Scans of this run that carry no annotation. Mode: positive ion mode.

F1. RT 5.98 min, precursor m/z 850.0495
- 155.0019 | 9
- 227.9309 | 8
- 228.8892 | 13
- 229.1493 | 7
- 230.9355 | 8
- 245.9419 | 14
- 248.9118 | 11
- 258.2488 | 15
- 317.9089 | 7
- 333.0050 | 14
- 359.9488 | 11
- 440.0734 | 8
- 584.8234 | 9
- 635.9738 | 12
- 675.9879 | 24
- 749.2745 | 8
- 770.2496 | 9
- 773.9921 | 9
- 807.9118 | 30
- 807.9927 | 100
- 809.0042 | 31
- 850.0545 | 73

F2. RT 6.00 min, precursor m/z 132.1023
- 86.1007 | 7
- 132.1030 | 100

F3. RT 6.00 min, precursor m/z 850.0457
- 164.9424 | 11
- 193.1099 | 10
- 227.9190 | 9
- 231.1042 | 10
- 248.9115 | 9
- 281.9349 | 10
- 299.9297 | 11
- 328.9674 | 11
- 339.9401 | 13
- 360.9363 | 10
- 365.1083 | 9
- 443.1501 | 11
- 495.2881 | 10
- 509.3567 | 9
- 561.9973 | 9
- 655.9251 | 10
- 675.9800 | 21
- 676.9680 | 11
- 679.3138 | 10
- 807.9960 | 100
- 808.9937 | 39
- 850.0389 | 38

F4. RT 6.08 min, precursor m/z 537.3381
- 228.1345 | 4
- 229.1536 | 10
- 294.0775 | 9
- 306.8081 | 3
- 312.1286 | 12
- 314.1907 | 5
- 317.0688 | 7
- 339.1191 | 6
- 361.0367 | 6
- 362.2294 | 6
- 379.3195 | 5
- 419.1436 | 3
- 425.2298 | 7
- 465.2371 | 7
- 475.2976 | 7
- 501.1719 | 5
- 513.1971 | 5
- 534.3685 | 5
- 537.3439 | 100

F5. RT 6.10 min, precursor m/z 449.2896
- 175.0798 | 7
- 204.9271 | 5
- 247.2318 | 2
- 261.1487 | 8
- 262.1016 | 3
- 282.8813 | 9
- 335.1503 | 6
- 336.1567 | 7
- 339.1414 | 8
- 384.7735 | 10
- 393.2462 | 6
- 402.1776 | 2
- 407.0075 | 7
- 447.3324 | 8
- 449.2849 | 100

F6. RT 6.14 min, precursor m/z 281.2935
- 85.1035 | 12
- 149.0280 | 12
- 220.1136 | 6
- 229.1073 | 5
- 237.2432 | 5
- 240.9961 | 7
- 245.2300 | 14
- 263.2358 | 7
- 266.1263 | 6
- 281.2970 | 100

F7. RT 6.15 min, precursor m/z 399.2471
- 101.0976 | 9
- 135.0844 | 15
- 151.0141 | 9
- 164.9324 | 7
- 171.1134 | 8
- 199.0358 | 7
- 199.0725 | 31
- 221.0582 | 9
- 225.0887 | 8
- 238.1201 | 12
- 299.1367 | 20
- 299.1644 | 100
- 300.1673 | 18
- 306.8995 | 5
- 334.2846 | 7
- 337.0617 | 7
- 337.2295 | 18
- 364.0129 | 12
- 373.1875 | 9
- 394.8197 | 8
- 397.2894 | 12
- 399.2426 | 50

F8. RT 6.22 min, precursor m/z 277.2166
- 80.9527 | 15
- 160.9756 | 7
- 219.1829 | 5
- 233.1129 | 7
- 237.1186 | 14
- 253.0043 | 10
- 259.1118 | 8
- 277.2183 | 100

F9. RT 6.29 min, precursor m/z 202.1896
- 81.0717 | 39
- 89.0569 | 83
- 90.0641 | 51
- 94.0751 | 77
- 97.0834 | 38
- 97.0970 | 43
- 102.0614 | 36
- 103.0779 | 100
- 111.0768 | 32
- 117.0914 | 80
- 121.0987 | 15
- 152.0964 | 35
- 153.1272 | 33
- 163.1524 | 47
- 177.9756 | 37
- 183.1744 | 59

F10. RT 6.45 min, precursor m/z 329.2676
- 92.0740 | 15
- 107.0882 | 17
- 111.0832 | 15
- 119.0892 | 20
- 169.1274 | 17
- 192.1849 | 23
- 192.9379 | 16
- 209.1927 | 9
- 248.2529 | 11
- 253.2084 | 10
- 263.0913 | 17
- 293.2520 | 11
- 295.2708 | 12
- 299.2192 | 14
- 304.0429 | 12
- 310.2926 | 25
- 323.0866 | 15
- 329.2725 | 100

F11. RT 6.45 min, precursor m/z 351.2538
- 124.0349 | 90
- 163.0530 | 45
- 215.9924 | 100
- 261.9494 | 71
- 293.2023 | 90
- 327.1893 | 75
- 328.0848 | 63
- 345.1798 | 88
- 349.2161 | 53

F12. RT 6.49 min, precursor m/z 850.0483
- 164.9579 | 11
- 201.1078 | 9
- 245.9413 | 14
- 250.9044 | 9
- 341.1940 | 8
- 345.9170 | 8
- 395.1693 | 10
- 451.9645 | 10
- 471.9649 | 8
- 515.1272 | 9
- 515.9657 | 8
- 529.9648 | 8
- 543.9149 | 12
- 544.1199 | 8
- 563.9767 | 17
- 583.9738 | 14
- 611.0647 | 8
- 629.2501 | 13
- 675.9900 | 20
- 808.0035 | 100
- 808.9948 | 21
- 850.0379 | 21

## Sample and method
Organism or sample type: Staphylococcus warneri
MS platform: maXis
Preparation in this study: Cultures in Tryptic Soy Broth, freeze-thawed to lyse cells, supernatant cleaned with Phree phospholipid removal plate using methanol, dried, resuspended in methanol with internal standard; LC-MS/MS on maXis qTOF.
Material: bacterial culture supernatant extract
Extract: methanol
Setting: healthy human skin isolate
Medium: Tryptic Soy Broth
Project: Staphylococcus healthy skin isolates
